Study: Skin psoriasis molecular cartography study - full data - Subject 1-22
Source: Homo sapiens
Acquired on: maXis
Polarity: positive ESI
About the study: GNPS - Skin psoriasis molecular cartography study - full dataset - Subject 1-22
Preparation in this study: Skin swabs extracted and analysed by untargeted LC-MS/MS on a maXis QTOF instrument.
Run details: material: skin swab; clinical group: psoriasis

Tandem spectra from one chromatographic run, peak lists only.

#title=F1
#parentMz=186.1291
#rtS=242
# m/z,intensidad (%)
163.1145,100
186.1294,99
181.1233,21
164.1153,15
145.1023,13
182.1237,9
127.0936,7
181.9521,7
107.0520,6
103.0587,5
80.0457,4
93.0349,3
95.0174,3
170.0496,3
125.0933,3
99.0640,3
139.0812,3
165.1105,1
$$$$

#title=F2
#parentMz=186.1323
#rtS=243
# m/z,intensidad (%)
163.1143,100
186.1308,66
181.1242,45
164.1169,19
145.1046,15
135.0852,5
105.0661,4
133.1082,4
93.0416,4
177.0130,4
146.1045,4
182.1284,3
99.0323,3
167.1403,3
163.9357,3
95.0224,3
165.1228,3
127.0913,3
$$$$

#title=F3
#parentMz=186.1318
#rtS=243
# m/z,intensidad (%)
163.1134,100
186.1306,47
181.1255,26
164.1163,12
121.0685,11
93.0361,8
99.0648,4
167.1096,4
163.0031,4
89.0391,4
108.0543,3
176.9768,3
107.0532,3
117.9784,3
163.1374,3
181.9782,3
127.0907,3
145.1020,3
$$$$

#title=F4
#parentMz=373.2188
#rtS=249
# m/z,intensidad (%)
373.2215,100
224.0594,12
195.1182,9
159.0435,9
255.0137,8
361.9481,7
243.2075,7
227.9739,2
$$$$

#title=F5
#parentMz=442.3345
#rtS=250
# m/z,intensidad (%)
425.3109,100
117.0913,36
233.1706,28
442.3407,27
175.1324,26
426.3065,12
291.2133,11
183.1078,11
131.0660,9
233.0767,9
118.0900,9
177.1376,8
190.1173,6
246.9088,6
395.0718,6
103.0424,6
438.3739,6
367.2650,6
$$$$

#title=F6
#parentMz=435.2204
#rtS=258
# m/z,intensidad (%)
415.2042,100
435.2219,70
263.1393,59
397.2018,55
416.2206,47
339.1531,42
311.1606,39
187.0782,34
173.0918,32
233.1013,31
357.1698,30
253.1599,29
225.1294,28
161.0934,27
223.1083,27
321.1407,26
340.1453,23
322.1395,22
$$$$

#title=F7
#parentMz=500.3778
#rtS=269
# m/z,intensidad (%)
117.0905,100
483.3570,67
500.3710,59
177.1103,43
175.1350,33
484.3512,29
265.1664,25
207.0558,24
152.0589,22
115.0774,21
87.0425,20
133.0835,20
188.1071,20
113.0598,19
95.0843,18
134.0874,18
283.1732,18
485.3720,17
$$$$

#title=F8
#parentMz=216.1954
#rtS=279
# m/z,intensidad (%)
216.1979,100
199.1723,17
187.0679,11
173.0771,11
129.0753,11
95.0498,11
197.1136,9
198.1865,7
$$$$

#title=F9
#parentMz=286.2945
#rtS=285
# m/z,intensidad (%)
240.2316,100
286.2913,27
241.2346,19
95.0849,2
170.9624,2
237.0893,2
181.1546,2
240.2702,2
269.1550,1
198.1878,1
126.0594,1
242.2393,1
$$$$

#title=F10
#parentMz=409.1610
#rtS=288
# m/z,intensidad (%)
387.1681,100
213.1161,69
209.0861,66
155.0658,63
365.3009,61
196.1053,57
137.0547,52
407.2540,52
347.1583,51
339.1509,50
210.1113,48
360.9164,48
371.1360,46
407.1700,46
275.1692,42
229.0130,38
251.0725,37
287.0313,36
$$$$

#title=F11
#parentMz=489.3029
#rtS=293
# m/z,intensidad (%)
489.3060,100
177.1156,10
87.0419,10
487.2974,10
150.8956,8
99.0540,7
230.2403,7
237.1054,7
235.0758,7
429.0647,6
89.0515,6
245.1422,6
179.1231,6
221.1310,6
293.2370,5
178.9982,5
226.1838,4
151.1130,4
$$$$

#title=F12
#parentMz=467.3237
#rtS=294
# m/z,intensidad (%)
101.0590,100
217.1438,31
229.1313,28
175.1078,25
209.1474,19
249.1472,18
249.0576,18
449.1505,17
227.0625,17
277.1238,16
325.9471,14
294.1973,13
409.1505,13
467.3186,11
201.0872,9
233.0700,8
451.2152,6
365.4077,4
$$$$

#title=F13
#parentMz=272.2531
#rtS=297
# m/z,intensidad (%)
255.2015,100
232.1163,93
133.0984,89
254.2491,82
149.1077,79
223.0232,73
219.1713,68
257.2200,64
187.0844,50
227.1038,32
$$$$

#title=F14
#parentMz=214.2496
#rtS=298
# m/z,intensidad (%)
162.0100,100
144.0028,93
174.9546,84
195.1731,74
$$$$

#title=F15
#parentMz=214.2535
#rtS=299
# m/z,intensidad (%)
214.2506,100
195.1733,9
172.9500,8
190.9636,7
195.1320,6
135.0805,5
$$$$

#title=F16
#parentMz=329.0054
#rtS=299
# m/z,intensidad (%)
252.9970,100
98.9847,72
174.9924,57
176.9923,56
119.0489,45
329.0098,33
250.9929,27
263.2049,21
311.2363,20
307.1301,19
203.0310,19
312.2874,19
184.0218,18
93.0693,17
267.1657,16
111.1196,15
237.1587,15
287.0465,15
$$$$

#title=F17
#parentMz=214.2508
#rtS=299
# m/z,intensidad (%)
214.2544,100
107.0394,12
139.1229,11
$$$$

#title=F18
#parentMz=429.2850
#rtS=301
# m/z,intensidad (%)
365.1460,100
98.9792,93
81.0290,89
233.1553,80
389.2463,76
315.2029,69
333.2154,69
174.8715,68
117.0354,59
104.0676,52
355.2290,51
$$$$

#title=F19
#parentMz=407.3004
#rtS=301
# m/z,intensidad (%)
157.1244,100
101.0645,97
291.1596,89
255.1332,84
105.0085,82
163.1434,75
309.1683,70
161.1057,67
106.0747,59
323.2376,59
262.1060,58
105.0728,56
240.8931,56
217.0590,55
239.0472,51
392.2180,49
233.1718,48
360.2421,44
$$$$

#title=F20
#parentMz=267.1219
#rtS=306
# m/z,intensidad (%)
267.1183,100
119.0470,86
221.1513,85
249.1125,85
113.0613,83
120.0521,63
169.0985,62
167.0391,60
156.1425,54
251.1994,51
215.1710,41
249.1418,27
121.8711,24
$$$$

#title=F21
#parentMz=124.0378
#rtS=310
# m/z,intensidad (%)
124.0355,100
99.9502,26
$$$$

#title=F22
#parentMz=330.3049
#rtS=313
# m/z,intensidad (%)
294.2766,100
228.2316,39
314.1977,30
245.0320,29
95.0847,28
121.0659,28
312.2866,27
212.2066,24
312.2151,24
100.0749,22
137.1301,21
99.0422,19
292.2504,19
326.9186,19
97.0606,18
297.2012,17
241.0378,17
228.0743,16
$$$$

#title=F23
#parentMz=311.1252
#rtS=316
# m/z,intensidad (%)
311.1254,100
165.1183,11
295.2259,11
184.1805,11
293.2487,10
99.9853,10
95.0826,9
195.1730,9
195.1394,9
293.1797,9
191.1048,8
175.1157,8
291.1891,8
309.1819,7
309.2670,7
142.9363,7
151.1456,7
293.2068,6
$$$$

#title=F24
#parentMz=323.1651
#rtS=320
# m/z,intensidad (%)
323.1667,100
176.0794,35
151.0728,26
217.1162,22
259.2003,22
292.1467,19
170.0825,16
174.0636,15
308.1848,15
177.0907,15
107.0856,14
251.1144,13
163.0694,13
107.0492,13
165.0881,13
139.0082,12
236.1614,12
267.0997,11
$$$$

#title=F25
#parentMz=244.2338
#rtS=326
# m/z,intensidad (%)
227.2000,100
183.1742,38
226.2195,21
95.0860,13
228.1959,12
229.2171,9
109.1074,6
$$$$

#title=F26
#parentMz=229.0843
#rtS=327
# m/z,intensidad (%)
229.0859,100
151.0355,19
105.0309,12
210.1577,6
193.1896,6
$$$$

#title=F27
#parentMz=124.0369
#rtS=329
# m/z,intensidad (%)
115.9593,100
124.0341,61
$$$$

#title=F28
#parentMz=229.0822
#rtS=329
# m/z,intensidad (%)
229.0836,100
151.0380,26
105.0301,12
183.0712,8
196.0486,7
$$$$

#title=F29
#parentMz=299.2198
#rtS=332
# m/z,intensidad (%)
282.2780,100
299.2180,91
264.2691,13
252.2689,11
283.2807,6
239.2375,5
107.0833,4
257.2493,4
95.0849,4
211.2066,4
91.0454,3
275.2582,3
240.2214,3
121.0947,3
221.2347,3
202.9048,3
238.2670,3
200.1261,3
$$$$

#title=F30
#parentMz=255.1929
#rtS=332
# m/z,intensidad (%)
255.1900,100
238.2048,14
175.1150,12
212.9335,11
252.1234,11
209.0060,10
193.1944,9
$$$$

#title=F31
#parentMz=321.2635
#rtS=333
# m/z,intensidad (%)
321.2663,100
195.1251,40
235.0457,18
107.0741,16
196.1310,13
171.1739,12
123.0779,11
177.1060,10
319.2222,10
199.1637,8
133.0826,8
$$$$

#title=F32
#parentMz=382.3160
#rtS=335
# m/z,intensidad (%)
365.2895,100
366.2921,20
133.0848,12
239.1467,12
382.3133,9
177.1096,5
282.2785,5
360.2490,3
89.0624,3
367.2994,3
221.1399,3
259.2224,3
99.9893,3
107.0862,3
205.1579,2
179.1007,2
351.9134,2
135.0439,2
$$$$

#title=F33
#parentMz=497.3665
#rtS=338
# m/z,intensidad (%)
497.3726,100
133.0832,36
259.2274,25
127.1464,21
83.0885,19
371.2287,16
87.0490,15
321.2722,15
89.0626,14
283.1750,13
495.3315,13
283.1070,12
309.1910,12
177.1061,12
199.0937,12
178.1253,11
409.3096,11
264.9968,10
$$$$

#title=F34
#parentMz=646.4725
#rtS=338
# m/z,intensidad (%)
646.4686,100
133.0860,26
177.1103,18
629.4361,15
265.1662,8
117.0883,7
318.1825,5
90.0590,5
217.0970,5
216.1954,5
623.3140,5
239.1548,5
609.3538,4
278.1778,4
586.4075,4
161.1333,4
610.2506,4
257.1459,4
$$$$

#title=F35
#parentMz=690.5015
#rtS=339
# m/z,intensidad (%)
690.4999,100
673.4689,25
221.1378,10
215.2018,9
117.0909,8
426.1666,7
319.2177,6
177.1107,6
127.1507,6
613.3414,6
290.9563,5
175.0709,5
319.1391,5
519.3192,5
523.2256,5
237.1702,4
391.3051,4
367.2439,4
$$$$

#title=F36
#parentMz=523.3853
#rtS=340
# m/z,intensidad (%)
184.0712,100
157.1209,39
215.1583,24
201.1242,22
158.1345,17
520.3550,17
335.2237,17
172.2012,15
115.0702,13
81.0717,13
119.0606,13
469.2946,13
117.0890,12
423.1705,12
175.1277,12
371.2254,12
391.2240,11
99.0805,11
$$$$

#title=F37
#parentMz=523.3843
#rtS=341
# m/z,intensidad (%)
157.1217,100
184.0771,80
215.1589,28
186.0788,24
215.1931,23
165.0893,22
433.2855,20
523.3902,20
321.1718,19
251.0816,17
202.0179,16
291.2237,16
199.1736,16
393.2192,16
158.1254,15
175.1365,15
259.9411,15
353.2220,15
$$$$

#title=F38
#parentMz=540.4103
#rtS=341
# m/z,intensidad (%)
540.4049,100
523.3789,36
309.2298,20
324.1785,19
454.9366,15
250.9107,15
175.1379,14
386.4769,14
293.1764,13
285.8795,12
377.8982,12
538.3216,12
371.9454,11
177.1096,10
427.2424,10
480.1252,10
357.1869,10
504.2799,10
$$$$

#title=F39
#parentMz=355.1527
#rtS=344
# m/z,intensidad (%)
355.1541,100
313.1834,33
331.2038,27
272.1542,19
129.0720,19
329.1915,18
353.2336,17
95.0459,16
115.0836,16
199.0448,16
141.1273,15
246.2345,13
296.1711,12
223.9115,7
97.0921,6
331.9581,4
$$$$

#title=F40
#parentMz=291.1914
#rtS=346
# m/z,intensidad (%)
255.2312,100
275.1930,61
253.1470,52
236.2178,43
232.2175,40
263.1931,39
148.0692,32
183.1720,29
261.1449,26
177.0157,25
257.1639,25
219.2142,23
$$$$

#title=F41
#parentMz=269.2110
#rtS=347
# m/z,intensidad (%)
251.2058,100
155.1061,77
269.2077,57
253.2108,21
252.2040,18
127.0791,18
224.2041,17
171.0320,16
156.1102,16
153.0901,14
141.1273,13
131.0699,13
183.1713,11
195.2048,11
253.1835,10
205.1807,9
165.1327,9
205.0383,9
$$$$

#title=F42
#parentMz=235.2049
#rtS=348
# m/z,intensidad (%)
235.2061,100
86.0944,35
217.1480,33
233.1900,26
93.0698,24
217.1910,20
212.0776,19
166.9499,8
121.0987,8
$$$$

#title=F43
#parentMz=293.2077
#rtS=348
# m/z,intensidad (%)
293.2080,100
291.1971,47
183.1707,15
275.1973,14
155.1114,13
233.1832,11
248.1728,6
271.1183,6
276.1938,6
253.2095,5
235.2068,4
206.1631,2
$$$$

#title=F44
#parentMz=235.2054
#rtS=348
# m/z,intensidad (%)
235.2040,100
109.0992,27
123.0842,18
217.1840,17
113.0612,15
147.1279,15
213.0798,14
111.0825,13
86.0982,12
213.0086,11
95.0845,11
161.1242,11
181.0832,10
206.1984,9
165.1255,9
110.1029,8
149.1394,8
$$$$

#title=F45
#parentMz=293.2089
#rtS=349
# m/z,intensidad (%)
293.2074,100
275.2105,22
291.1880,18
184.1813,16
95.0886,14
197.1555,11
257.2199,10
209.1422,10
97.0607,9
253.2112,9
257.0293,9
163.0777,8
271.0954,7
175.0430,7
177.1599,6
183.1722,6
291.2529,6
291.1512,5
$$$$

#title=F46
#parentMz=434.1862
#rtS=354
# m/z,intensidad (%)
411.1725,100
393.1563,45
241.1502,36
332.2137,26
313.2060,24
287.1928,24
412.1684,22
430.1750,20
225.1476,18
399.2707,18
259.1554,16
221.1401,15
340.1865,15
349.2293,15
394.1686,14
83.0488,13
413.1736,12
373.1931,12
$$$$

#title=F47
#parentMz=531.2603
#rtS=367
# m/z,intensidad (%)
531.2606,100
411.3124,14
529.3405,7
452.3754,7
89.0583,6
177.1113,4
521.3010,4
261.1610,4
528.2488,4
528.4111,4
451.3579,4
239.0939,4
529.2836,3
305.2086,3
117.0900,3
174.9751,3
145.1235,3
366.1553,3
$$$$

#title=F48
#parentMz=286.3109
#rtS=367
# m/z,intensidad (%)
286.3128,100
284.3306,42
269.2113,12
155.1454,8
271.1841,8
213.1528,6
268.2922,4
$$$$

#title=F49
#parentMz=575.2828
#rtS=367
# m/z,intensidad (%)
575.2831,100
385.0898,12
149.0243,8
455.3401,7
533.1187,6
305.2076,5
115.0686,4
313.0736,4
496.3377,4
459.2904,4
559.3927,3
567.2922,3
219.0636,3
212.1364,3
344.2051,3
572.3770,3
521.3593,3
87.0424,3
$$$$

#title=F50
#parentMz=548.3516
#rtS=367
# m/z,intensidad (%)
468.3903,100
451.3659,47
469.3899,22
283.1721,20
531.3274,17
485.1945,10
452.3649,9
208.1079,9
407.3315,8
177.1104,7
133.0879,7
145.1251,6
239.1420,6
89.0574,5
161.1289,5
431.3852,5
155.1824,5
285.0417,5
$$$$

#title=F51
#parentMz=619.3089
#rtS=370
# m/z,intensidad (%)
619.3103,100
499.3601,8
540.0038,6
133.0875,3
477.9845,3
500.3648,3
393.9655,3
269.9324,3
289.9475,2
239.0829,2
177.1101,2
322.2463,2
415.9724,2
352.9378,1
115.0789,1
413.9781,1
349.9600,1
167.9364,1
$$$$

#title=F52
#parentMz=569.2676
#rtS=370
# m/z,intensidad (%)
569.2674,100
489.3072,23
445.2856,15
233.0700,11
567.3149,7
177.1147,7
419.2670,6
95.0858,6
401.2493,6
420.2643,6
471.2481,6
207.0549,6
269.2294,5
247.1468,5
232.2298,5
269.1759,5
251.0750,5
429.3153,5
$$$$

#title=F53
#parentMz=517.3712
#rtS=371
# m/z,intensidad (%)
517.3718,100
295.1631,7
283.1740,5
498.3885,5
149.0251,4
231.0786,4
203.0602,4
223.0900,4
370.6909,4
197.1225,4
248.0857,4
329.2692,4
515.2493,4
381.1400,3
351.1592,3
448.3535,3
377.2166,3
285.1661,3
$$$$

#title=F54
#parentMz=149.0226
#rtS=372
# m/z,intensidad (%)
149.0209,100
149.1375,12
148.0883,8
$$$$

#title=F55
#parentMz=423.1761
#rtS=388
# m/z,intensidad (%)
423.1737,100
421.2846,10
229.2144,6
420.2767,6
281.2411,6
320.2113,5
189.1620,5
421.3527,5
301.1385,5
219.1023,4
331.2154,4
189.0672,4
111.0827,4
383.1867,4
409.3422,4
319.1216,4
183.1055,4
385.1855,3
$$$$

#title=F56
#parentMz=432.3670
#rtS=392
# m/z,intensidad (%)
311.2929,100
430.3868,71
312.2978,37
432.3696,18
313.3021,5
409.2704,3
297.2792,3
370.1882,2
386.3576,2
111.0805,2
341.2820,2
246.1865,2
207.1402,1
198.9949,1
310.2792,1
323.2195,1
393.0706,1
187.1433,1
$$$$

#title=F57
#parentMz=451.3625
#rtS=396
# m/z,intensidad (%)
451.3670,100
283.1739,49
177.1118,47
133.0840,23
213.2174,22
178.1116,19
257.2459,19
302.2780,16
407.3429,16
239.1538,16
85.1011,14
111.1132,13
134.0857,13
363.3211,12
83.0870,10
301.2647,10
369.2937,9
377.2603,9
$$$$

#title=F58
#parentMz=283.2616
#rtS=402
# m/z,intensidad (%)
283.2596,100
95.0903,13
201.0461,12
125.1308,11
281.2152,10
239.1489,10
133.0993,10
181.1556,10
207.1740,9
242.2472,9
181.0484,8
97.1000,8
159.1137,7
199.1610,7
263.2346,5
85.1032,3
$$$$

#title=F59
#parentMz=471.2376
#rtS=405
# m/z,intensidad (%)
471.2333,100
177.1135,22
115.0763,15
391.3399,12
192.9973,9
368.3564,9
111.1204,9
183.1069,8
193.1010,8
142.9370,8
392.3687,8
391.2847,7
425.3033,7
195.1243,7
221.1480,7
239.2351,7
161.1038,6
324.2251,6
$$$$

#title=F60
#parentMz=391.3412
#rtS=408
# m/z,intensidad (%)
391.3457,100
195.1219,71
196.1263,20
177.1119,19
300.2623,12
342.8609,11
234.1507,11
239.2377,11
297.1762,11
127.0746,10
287.1691,10
377.3274,9
329.2438,9
141.1593,8
177.1592,8
389.2981,8
285.1710,8
295.2585,7
$$$$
